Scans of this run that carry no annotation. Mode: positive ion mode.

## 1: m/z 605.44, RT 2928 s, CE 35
221.14(5) | 222.17(13) | 223.19(12) | 224.16(7) | 225.25(3)
289.21(5) | 302.33(4) | 303.26(4) | 313.31(3) | 349.34(3)
376.46(3) | 378.28(3) | 379.31(3) | 394.37(4) | 395.35(7)
396.36(9) | 397.38(4) | 424.50(3) | 493.70(4) | 494.52(8)
495.37(8) | 511.38(9) | 512.39(21) | 513.50(17) | 568.43(6)
569.48(9) | 586.47(43) | 587.51(100)

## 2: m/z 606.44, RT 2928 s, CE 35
221.19(4) | 222.16(11) | 223.23(12) | 224.18(7) | 289.27(5)
301.47(4) | 302.32(4) | 303.29(4) | 304.35(5) | 349.34(5)
378.35(4) | 395.34(7) | 396.31(9) | 397.31(7) | 424.48(5)
494.36(6) | 495.47(10) | 496.52(5) | 510.83(5) | 511.56(4)
512.48(13) | 513.45(25) | 514.50(15) | 547.38(10) | 569.43(7)
570.45(12) | 587.42(61) | 588.38(100)

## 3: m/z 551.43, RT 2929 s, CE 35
171.15(10) | 175.11(21) | 183.19(9) | 195.14(10) | 197.09(15)
209.14(17) | 211.27(10) | 223.28(11) | 225.12(9) | 253.33(10)
265.27(12) | 267.20(9) | 283.36(15) | 317.43(9) | 333.33(12)
345.32(28) | 349.31(10) | 357.28(11) | 359.32(10) | 397.31(10)
411.36(22) | 429.28(34) | 459.46(15) | 471.49(9) | 477.32(8)
495.45(23) | 533.33(100) | 534.50(14)

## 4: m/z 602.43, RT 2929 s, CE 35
182.21(5) | 209.19(4) | 211.25(4) | 221.14(14) | 222.14(23)
223.21(17) | 224.22(5) | 301.30(5) | 302.25(6) | 303.21(7)
376.31(5) | 377.21(5) | 393.36(4) | 394.26(12) | 395.32(16)
396.39(6) | 423.28(6) | 492.59(4) | 493.41(16) | 494.44(10)
510.33(12) | 511.31(28) | 512.35(29) | 529.32(4) | 567.46(7)
568.52(15) | 585.57(90) | 586.41(100)

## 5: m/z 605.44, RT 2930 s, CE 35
209.29(3) | 211.20(4) | 221.25(11) | 222.20(15) | 223.23(13)
224.30(7) | 275.36(3) | 288.34(5) | 289.27(5) | 302.23(7)
303.26(7) | 394.40(6) | 395.33(10) | 396.27(7) | 397.35(6)
423.33(4) | 424.37(4) | 493.49(6) | 494.42(13) | 495.43(11)
510.61(4) | 511.38(14) | 512.39(28) | 513.44(22) | 568.44(7)
569.36(15) | 586.52(68) | 587.54(100)

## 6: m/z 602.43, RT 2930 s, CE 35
209.23(3) | 210.20(4) | 221.18(13) | 222.19(17) | 223.18(8)
236.27(3) | 287.32(3) | 288.28(4) | 301.34(4) | 302.21(4)
366.45(3) | 376.42(5) | 377.40(3) | 393.26(5) | 394.27(11)
395.35(6) | 422.41(4) | 427.35(4) | 492.42(7) | 493.32(11)
509.67(7) | 510.44(15) | 511.39(23) | 529.48(4) | 566.46(4)
567.48(12) | 584.55(26) | 585.54(100)

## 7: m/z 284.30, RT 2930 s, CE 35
83.10(5) | 85.10(3) | 86.02(4) | 88.09(83) | 93.07(6)
95.15(8) | 97.10(10) | 100.15(6) | 102.04(100) | 107.23(4)
109.05(6) | 111.18(5) | 116.07(55) | 121.15(7) | 125.06(5)
130.10(19) | 135.17(8) | 144.20(20) | 149.25(6) | 158.18(21)
172.25(19) | 186.31(25) | 200.24(28) | 214.24(36) | 228.31(27)
242.35(18) | 266.31(5) | 284.41(14)

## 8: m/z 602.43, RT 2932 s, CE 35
203.05(3) | 221.26(16) | 222.21(16) | 223.14(12) | 224.22(4)
287.20(4) | 288.30(4) | 291.24(3) | 300.50(4) | 302.28(5)
377.35(4) | 393.35(5) | 394.31(7) | 395.29(14) | 396.37(5)
422.51(4) | 423.47(4) | 492.71(6) | 493.44(6) | 494.41(10)
510.38(9) | 511.42(23) | 512.38(18) | 529.44(4) | 567.50(9)
568.43(15) | 585.42(62) | 586.43(100)

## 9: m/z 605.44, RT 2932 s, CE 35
204.36(3) | 210.23(4) | 221.11(8) | 222.16(15) | 223.23(14)
224.16(7) | 287.23(4) | 288.36(5) | 289.26(3) | 302.14(4)
303.38(5) | 393.28(4) | 394.33(5) | 395.40(10) | 396.31(8)
397.26(4) | 424.28(3) | 493.52(4) | 494.40(9) | 495.52(8)
511.29(10) | 512.39(28) | 513.34(19) | 530.15(4) | 568.52(9)
569.43(11) | 586.41(60) | 587.43(100)

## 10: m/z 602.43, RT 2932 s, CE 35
210.16(3) | 221.17(15) | 222.16(15) | 223.17(7) | 238.94(3)
287.35(4) | 288.24(4) | 300.37(3) | 301.41(5) | 302.28(5)
366.32(3) | 376.38(3) | 377.40(4) | 393.27(6) | 394.34(10)
395.36(8) | 422.44(4) | 423.48(3) | 491.35(3) | 492.40(8)
493.38(11) | 509.33(4) | 510.37(20) | 511.36(24) | 566.51(4)
567.49(14) | 584.34(31) | 585.44(100)

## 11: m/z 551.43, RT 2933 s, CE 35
175.11(16) | 187.24(10) | 197.24(17) | 209.20(13) | 223.13(17)
239.24(10) | 261.14(11) | 263.30(11) | 265.20(16) | 283.26(15)
289.33(10) | 321.23(14) | 333.26(10) | 337.32(10) | 345.40(21)
359.47(12) | 373.33(10) | 397.27(16) | 398.43(9) | 399.38(11)
411.30(27) | 415.35(11) | 429.27(34) | 453.43(14) | 459.37(13)
495.40(35) | 532.75(11) | 533.41(100)

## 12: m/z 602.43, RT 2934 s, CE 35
209.19(4) | 221.27(12) | 222.17(15) | 223.17(13) | 224.26(5)
287.29(4) | 288.28(4) | 289.32(4) | 301.21(4) | 302.26(7)
303.38(4) | 378.35(4) | 393.40(5) | 394.47(9) | 395.34(10)
396.42(8) | 423.38(5) | 492.53(4) | 493.43(10) | 494.41(9)
510.36(8) | 511.41(24) | 512.49(24) | 529.34(4) | 567.45(9)
568.48(15) | 585.47(53) | 586.48(100)

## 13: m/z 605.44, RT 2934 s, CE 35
221.15(7) | 222.20(11) | 223.20(11) | 224.25(5) | 239.29(3)
287.23(3) | 289.44(3) | 302.30(4) | 303.25(4) | 379.37(3)
393.29(3) | 394.26(4) | 395.34(6) | 396.33(10) | 397.40(5)
424.28(4) | 493.15(4) | 494.42(9) | 495.44(9) | 510.59(4)
511.53(9) | 512.40(17) | 513.48(20) | 551.59(3) | 568.41(4)
569.50(14) | 586.38(38) | 587.39(100)

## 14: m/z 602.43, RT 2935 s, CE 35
209.25(3) | 221.12(12) | 222.16(16) | 223.16(10) | 287.34(4)
288.26(4) | 300.46(4) | 301.37(3) | 368.38(3) | 392.32(4)
393.34(5) | 394.33(10) | 395.43(7) | 421.41(4) | 422.24(5)
423.25(6) | 430.53(3) | 492.31(9) | 493.44(14) | 509.26(5)
510.43(21) | 511.38(26) | 528.62(5) | 529.57(4) | 566.36(3)
567.53(11) | 584.41(35) | 585.43(100)

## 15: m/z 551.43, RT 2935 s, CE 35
171.19(11) | 175.14(11) | 195.14(9) | 197.25(13) | 209.31(12)
211.32(11) | 223.28(12) | 225.21(9) | 253.23(9) | 265.22(11)
277.31(10) | 279.28(9) | 283.25(11) | 321.36(9) | 331.36(10)
337.28(9) | 345.28(17) | 359.31(18) | 397.37(15) | 411.39(21)
429.47(22) | 451.38(11) | 453.36(14) | 459.47(12) | 467.42(13)
495.33(29) | 532.71(10) | 533.50(100)

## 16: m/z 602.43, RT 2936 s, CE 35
221.17(14) | 222.23(21) | 223.24(11) | 224.18(6) | 288.27(4)
291.27(4) | 301.30(4) | 302.28(8) | 303.26(4) | 375.43(4)
376.34(4) | 378.42(4) | 393.36(4) | 394.35(10) | 395.35(11)
396.43(6) | 422.35(4) | 423.39(4) | 431.53(4) | 493.41(12)
494.41(10) | 510.52(9) | 511.47(27) | 512.53(14) | 567.44(8)
568.42(16) | 585.39(59) | 586.39(100)

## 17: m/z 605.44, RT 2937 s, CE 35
210.20(3) | 221.12(5) | 222.11(12) | 223.23(10) | 224.25(7)
289.33(3) | 302.34(4) | 303.27(3) | 393.41(3) | 394.35(4)
395.33(9) | 396.36(6) | 397.30(3) | 423.30(3) | 424.29(3)
429.70(3) | 493.80(4) | 494.50(7) | 495.33(10) | 511.51(10)
512.43(21) | 513.38(16) | 530.65(3) | 531.54(3) | 568.39(5)
569.49(13) | 586.37(36) | 587.40(100)

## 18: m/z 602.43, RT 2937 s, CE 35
209.10(3) | 210.19(3) | 221.21(9) | 222.13(17) | 223.18(6)
224.28(3) | 249.17(3) | 288.32(3) | 300.42(3) | 301.24(3)
302.30(4) | 376.33(3) | 377.37(3) | 392.53(3) | 393.53(5)
394.32(10) | 395.30(6) | 422.35(4) | 492.42(5) | 493.38(11)
494.52(3) | 503.01(5) | 510.44(16) | 511.50(25) | 529.42(3)
567.40(10) | 584.39(25) | 585.42(100)

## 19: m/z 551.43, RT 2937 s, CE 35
171.24(8) | 175.06(15) | 187.17(9) | 197.26(9) | 209.28(10)
211.22(8) | 223.20(8) | 237.32(9) | 253.24(8) | 261.19(8)
263.19(8) | 265.32(12) | 267.31(12) | 283.31(13) | 331.41(8)
345.34(14) | 347.14(9) | 349.28(11) | 359.25(13) | 397.26(14)
411.37(19) | 429.32(26) | 453.36(11) | 459.48(15) | 467.43(9)
477.35(12) | 495.39(22) | 533.34(100)

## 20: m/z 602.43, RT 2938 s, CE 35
189.54(3) | 209.25(5) | 221.24(11) | 222.20(18) | 223.20(14)
224.25(5) | 237.27(4) | 287.28(4) | 302.32(5) | 303.37(5)
377.28(3) | 394.34(7) | 395.32(14) | 396.31(6) | 422.47(4)
423.38(5) | 492.43(5) | 493.29(9) | 494.41(13) | 510.51(10)
511.45(23) | 512.40(25) | 529.52(4) | 530.35(4) | 567.37(6)
568.56(19) | 585.57(55) | 586.45(100)

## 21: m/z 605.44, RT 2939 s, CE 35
209.23(4) | 210.18(3) | 221.20(9) | 222.19(10) | 223.23(11)
224.26(6) | 288.28(4) | 289.28(5) | 302.23(4) | 303.33(4)
313.37(4) | 378.33(4) | 394.42(4) | 395.37(6) | 396.36(9)
397.41(4) | 423.57(4) | 493.40(3) | 494.39(8) | 495.47(8)
510.58(3) | 511.44(10) | 512.40(23) | 513.47(18) | 568.43(5)
569.50(15) | 586.49(48) | 587.41(100)

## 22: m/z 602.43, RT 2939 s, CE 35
221.14(10) | 222.17(16) | 223.27(6) | 286.34(3) | 287.23(3)
289.35(3) | 291.32(3) | 300.30(4) | 301.27(4) | 302.22(5)
376.63(4) | 393.33(6) | 394.28(9) | 395.39(7) | 421.52(3)
423.37(4) | 492.56(9) | 493.51(11) | 503.05(5) | 509.38(5)
510.34(17) | 511.37(23) | 529.34(4) | 543.38(4) | 566.37(3)
567.51(10) | 584.40(20) | 585.43(100)

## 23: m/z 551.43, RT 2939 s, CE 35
171.10(9) | 175.23(10) | 197.15(10) | 201.22(9) | 211.15(10)
223.26(13) | 255.27(8) | 265.30(8) | 275.29(8) | 277.28(8)
283.28(12) | 305.19(8) | 321.26(9) | 331.33(9) | 345.26(16)
357.22(9) | 359.40(9) | 397.29(11) | 411.49(16) | 429.21(30)
439.38(9) | 451.29(11) | 457.49(8) | 459.43(10) | 477.37(10)
493.39(8) | 495.49(24) | 533.41(100)

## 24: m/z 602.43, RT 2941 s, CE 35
207.19(3) | 221.17(12) | 222.13(17) | 223.18(13) | 224.26(5)
287.28(4) | 288.27(3) | 301.23(3) | 302.17(4) | 377.36(3)
394.31(8) | 395.31(11) | 396.27(5) | 423.33(5) | 431.39(4)
437.34(3) | 456.41(3) | 492.46(4) | 493.41(8) | 494.43(12)
510.54(9) | 511.42(22) | 512.43(21) | 530.48(3) | 567.65(6)
568.45(13) | 585.37(40) | 586.43(100)

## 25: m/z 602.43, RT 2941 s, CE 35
209.25(5) | 221.16(17) | 222.18(19) | 223.17(9) | 224.21(4)
287.24(5) | 301.24(7) | 302.29(7) | 303.34(4) | 365.26(4)
376.47(4) | 386.44(4) | 393.33(7) | 394.32(10) | 395.38(9)
422.39(5) | 492.47(8) | 493.51(10) | 502.88(10) | 509.66(7)
510.44(20) | 511.38(27) | 528.52(4) | 542.45(6) | 566.66(6)
567.53(14) | 584.57(51) | 585.48(100)

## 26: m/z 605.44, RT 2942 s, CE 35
210.10(3) | 221.25(8) | 222.27(18) | 223.24(9) | 224.17(8)
288.31(4) | 289.26(3) | 293.33(4) | 301.23(3) | 302.16(5)
303.26(5) | 313.35(4) | 349.29(4) | 394.36(6) | 395.35(10)
396.27(10) | 493.56(4) | 494.46(10) | 495.47(9) | 511.30(16)
512.42(28) | 513.36(22) | 530.32(4) | 531.45(4) | 568.43(9)
569.39(16) | 586.41(58) | 587.42(100)

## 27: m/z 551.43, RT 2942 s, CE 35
175.19(12) | 183.18(8) | 197.29(9) | 223.25(9) | 225.24(8)
237.16(8) | 239.13(9) | 253.20(9) | 265.30(12) | 267.32(7)
277.31(7) | 283.25(11) | 291.17(10) | 321.24(8) | 331.44(8)
345.42(14) | 359.25(11) | 385.39(8) | 397.36(11) | 399.37(10)
411.37(20) | 413.40(8) | 429.32(27) | 451.33(10) | 459.49(15)
477.34(9) | 495.34(26) | 533.34(100)

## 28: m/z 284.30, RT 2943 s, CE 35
84.97(6) | 88.10(78) | 92.97(9) | 95.17(7) | 97.10(6)
100.00(10) | 102.11(100) | 107.10(9) | 111.21(5) | 114.13(6)
116.17(45) | 121.06(8) | 130.10(18) | 135.16(8) | 144.14(13)
158.25(18) | 172.13(18) | 186.22(26) | 187.40(5) | 200.27(25)
201.28(8) | 214.30(26) | 228.33(26) | 242.36(12) | 265.28(22)
266.22(9) | 267.11(6) | 284.41(18)

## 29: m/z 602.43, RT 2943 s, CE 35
182.24(3) | 210.20(4) | 221.29(11) | 222.17(12) | 223.23(12)
224.25(4) | 288.40(3) | 301.24(5) | 302.24(4) | 303.28(3)
368.33(3) | 373.56(3) | 377.31(5) | 393.40(3) | 394.34(8)
395.30(11) | 405.22(4) | 431.40(4) | 493.39(8) | 494.53(11)
503.77(4) | 510.52(11) | 511.38(23) | 512.37(21) | 567.44(4)
568.45(14) | 585.38(45) | 586.43(100)

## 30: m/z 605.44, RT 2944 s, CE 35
210.21(3) | 221.20(7) | 222.26(16) | 223.18(12) | 224.17(6)
302.28(4) | 303.32(4) | 313.31(3) | 349.30(5) | 393.56(4)
394.44(6) | 395.40(9) | 396.35(8) | 397.42(5) | 423.35(3)
424.35(3) | 493.53(7) | 494.42(10) | 495.35(9) | 510.62(4)
511.35(10) | 512.42(27) | 513.35(18) | 530.40(3) | 568.45(8)
569.37(13) | 586.43(58) | 587.44(100)

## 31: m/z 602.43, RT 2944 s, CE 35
210.23(4) | 221.12(18) | 222.17(21) | 223.20(8) | 287.19(4)
288.20(4) | 301.31(6) | 302.25(5) | 367.35(4) | 377.21(4)
393.39(8) | 394.29(14) | 395.29(9) | 437.36(4) | 492.42(9)
493.41(10) | 502.67(8) | 503.27(5) | 504.10(4) | 509.30(4)
510.30(17) | 511.49(34) | 543.41(4) | 549.46(4) | 566.28(6)
567.44(18) | 584.57(39) | 585.49(100)

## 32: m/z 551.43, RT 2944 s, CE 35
175.24(10) | 187.28(9) | 197.24(10) | 209.30(10) | 211.14(9)
237.33(8) | 257.23(8) | 265.22(13) | 283.17(12) | 321.33(12)
333.26(10) | 337.12(8) | 345.31(15) | 349.30(9) | 359.30(10)
373.44(8) | 375.29(9) | 385.37(8) | 397.39(12) | 411.31(19)
429.47(23) | 441.49(9) | 451.23(10) | 457.36(10) | 459.44(13)
495.47(19) | 532.79(8) | 533.42(100)

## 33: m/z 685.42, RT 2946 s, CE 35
543.38(16) | 667.34(100)

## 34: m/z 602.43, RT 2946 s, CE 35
221.15(10) | 222.18(18) | 223.13(14) | 224.24(4) | 247.18(3)
287.15(3) | 301.52(3) | 302.32(5) | 303.30(4) | 376.35(4)
394.29(6) | 395.32(11) | 396.34(5) | 423.46(5) | 431.54(3)
446.31(3) | 492.33(5) | 493.36(8) | 494.43(9) | 503.66(3)
510.61(11) | 511.41(22) | 512.32(19) | 547.39(3) | 567.46(4)
568.53(11) | 585.64(53) | 586.53(100)

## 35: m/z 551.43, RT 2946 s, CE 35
171.18(8) | 173.19(8) | 175.28(13) | 187.19(8) | 197.23(10)
209.27(10) | 265.24(8) | 277.30(8) | 283.20(12) | 291.15(8)
317.23(8) | 321.34(8) | 333.32(8) | 345.27(20) | 347.36(10)
349.31(10) | 357.33(9) | 359.33(13) | 397.23(10) | 411.46(9)
413.40(9) | 429.37(28) | 453.42(9) | 459.52(14) | 477.50(9)
495.44(21) | 532.47(10) | 533.43(100)

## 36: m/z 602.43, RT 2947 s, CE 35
199.22(4) | 209.34(4) | 221.16(19) | 222.18(13) | 223.30(9)
287.21(4) | 291.34(4) | 301.26(6) | 302.34(4) | 309.11(4)
314.73(4) | 392.35(4) | 393.24(5) | 394.29(10) | 395.41(6)
405.45(4) | 422.30(4) | 492.35(8) | 493.35(10) | 502.95(11)
503.78(5) | 509.45(4) | 510.45(15) | 511.44(20) | 543.36(4)
567.51(15) | 584.46(26) | 585.41(100)

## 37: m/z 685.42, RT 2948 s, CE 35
543.35(17) | 544.38(3) | 667.30(100) | 668.39(19)

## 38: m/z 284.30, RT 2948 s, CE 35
88.09(78) | 93.11(6) | 95.04(6) | 97.08(10) | 100.14(11)
102.07(100) | 107.17(6) | 109.09(6) | 111.13(6) | 114.04(5)
116.05(47) | 121.14(9) | 130.18(24) | 135.09(8) | 138.99(6)
144.23(26) | 149.12(6) | 158.11(20) | 163.25(5) | 172.14(22)
186.26(30) | 200.26(32) | 214.24(32) | 228.37(20) | 242.34(14)
256.36(5) | 266.19(9) | 284.48(10)

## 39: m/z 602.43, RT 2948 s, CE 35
193.20(3) | 211.22(3) | 221.05(9) | 222.19(15) | 223.21(11)
224.14(5) | 291.23(4) | 293.37(3) | 301.17(4) | 302.30(5)
303.25(3) | 367.40(3) | 377.41(3) | 379.29(4) | 393.25(5)
394.31(7) | 395.35(11) | 396.35(6) | 423.29(5) | 493.26(14)
494.36(9) | 510.45(9) | 511.42(20) | 512.49(22) | 567.66(4)
568.44(11) | 585.39(28) | 586.40(100)

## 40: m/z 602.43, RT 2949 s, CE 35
209.14(5) | 221.13(16) | 222.14(18) | 223.26(9) | 224.18(5)
265.31(4) | 287.31(5) | 288.34(5) | 301.24(4) | 367.19(4)
376.41(5) | 377.48(4) | 393.51(9) | 394.43(11) | 395.33(9)
422.42(4) | 492.51(7) | 493.46(12) | 502.87(10) | 509.57(4)
510.57(25) | 511.45(25) | 528.47(4) | 543.50(5) | 566.52(4)
567.41(17) | 584.61(39) | 585.46(100)

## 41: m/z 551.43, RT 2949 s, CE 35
175.12(14) | 183.28(9) | 185.05(9) | 187.19(10) | 197.21(10)
209.20(13) | 211.25(9) | 223.31(13) | 237.24(10) | 249.29(9)
265.36(11) | 267.17(11) | 283.15(13) | 333.39(11) | 345.27(22)
347.35(9) | 357.41(11) | 359.39(16) | 397.21(14) | 403.46(9)
411.34(22) | 429.38(37) | 459.29(21) | 467.27(11) | 481.38(11)
495.48(38) | 532.89(29) | 533.56(100)

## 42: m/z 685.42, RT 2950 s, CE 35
543.40(17) | 544.47(3) | 666.65(12) | 667.38(100) | 668.38(18)

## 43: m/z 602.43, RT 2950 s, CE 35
204.19(3) | 210.35(4) | 221.16(10) | 222.13(12) | 223.19(10)
289.30(4) | 300.47(3) | 301.35(3) | 302.30(4) | 303.26(3)
376.67(3) | 392.25(3) | 394.30(5) | 395.39(7) | 396.35(6)
422.16(3) | 492.53(3) | 493.49(7) | 494.46(10) | 510.40(6)
511.31(18) | 512.30(28) | 529.59(4) | 547.56(4) | 567.43(4)
568.55(12) | 585.52(34) | 586.40(100)

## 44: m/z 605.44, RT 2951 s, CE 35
210.18(4) | 221.20(7) | 222.12(11) | 223.16(9) | 224.18(7)
287.26(3) | 302.23(5) | 303.34(4) | 313.45(3) | 349.23(3)
378.38(3) | 394.36(6) | 395.45(7) | 396.32(8) | 397.23(4)
424.29(3) | 429.37(3) | 457.41(3) | 493.45(5) | 494.45(9)
495.43(7) | 511.11(13) | 512.40(21) | 513.44(18) | 568.42(7)
569.41(14) | 586.38(46) | 587.45(100)

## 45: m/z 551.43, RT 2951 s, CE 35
171.31(9) | 175.21(11) | 197.18(9) | 209.25(14) | 223.18(10)
255.25(8) | 265.31(11) | 279.23(8) | 283.29(10) | 289.26(12)
317.39(9) | 321.29(9) | 331.39(8) | 343.34(10) | 345.23(17)
349.31(9) | 359.37(13) | 397.28(14) | 399.42(9) | 411.46(18)
429.38(23) | 451.29(10) | 453.44(8) | 459.29(12) | 471.35(10)
495.33(28) | 532.44(10) | 533.44(100)

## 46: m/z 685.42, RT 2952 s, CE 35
543.39(16) | 544.47(2) | 667.31(100) | 668.41(15)

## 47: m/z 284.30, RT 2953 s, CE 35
85.01(7) | 86.13(5) | 88.10(88) | 93.11(7) | 95.10(7)
97.11(13) | 100.05(10) | 102.10(100) | 107.21(6) | 109.14(5)
111.03(7) | 116.13(53) | 121.09(8) | 123.04(5) | 130.19(26)
135.17(12) | 144.23(18) | 149.14(8) | 158.19(16) | 172.17(24)
186.26(31) | 200.31(31) | 214.33(25) | 228.18(21) | 242.33(16)
256.44(5) | 266.30(8) | 284.38(16)

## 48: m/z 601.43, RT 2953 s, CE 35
208.19(4) | 209.24(4) | 210.32(3) | 221.11(13) | 222.16(18)
223.23(10) | 287.17(3) | 291.30(5) | 302.25(5) | 309.34(3)
376.63(4) | 377.40(4) | 393.28(6) | 394.31(10) | 395.32(6)
422.48(4) | 492.37(5) | 493.37(14) | 502.70(4) | 503.30(6)
509.75(6) | 510.48(17) | 511.45(21) | 529.53(3) | 543.28(4)
567.38(16) | 584.53(25) | 585.46(100)

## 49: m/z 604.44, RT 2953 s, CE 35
221.08(15) | 222.17(16) | 223.21(16) | 224.32(6) | 287.30(4)
289.22(4) | 301.33(5) | 302.33(5) | 303.24(4) | 377.35(4)
378.29(4) | 393.24(4) | 394.25(6) | 395.34(11) | 396.42(7)
422.45(4) | 431.41(4) | 493.34(11) | 494.53(14) | 510.62(10)
511.39(23) | 512.39(32) | 529.35(4) | 550.51(4) | 567.47(4)
568.45(16) | 585.56(43) | 586.42(100)

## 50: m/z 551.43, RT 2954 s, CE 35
169.17(8) | 171.20(10) | 175.27(12) | 197.30(10) | 223.20(11)
239.24(9) | 265.30(14) | 267.29(9) | 277.22(11) | 283.21(8)
291.28(9) | 333.34(9) | 345.29(13) | 347.11(9) | 349.41(9)
359.37(11) | 397.33(13) | 399.43(10) | 411.35(29) | 428.69(10)
429.49(28) | 451.54(9) | 457.27(9) | 459.39(11) | 467.20(9)
477.36(9) | 495.38(24) | 533.42(100)

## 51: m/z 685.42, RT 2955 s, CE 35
543.38(22) | 544.44(3) | 666.80(28) | 667.43(100) | 668.39(20)

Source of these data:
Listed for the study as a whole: Physcomitrium patens, blank sample
Instrument: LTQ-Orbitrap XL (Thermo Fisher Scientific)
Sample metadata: organism: Physcomitrium patens; treatment: 15N treatment; tissue: gametophore; strain: Gransden
Project: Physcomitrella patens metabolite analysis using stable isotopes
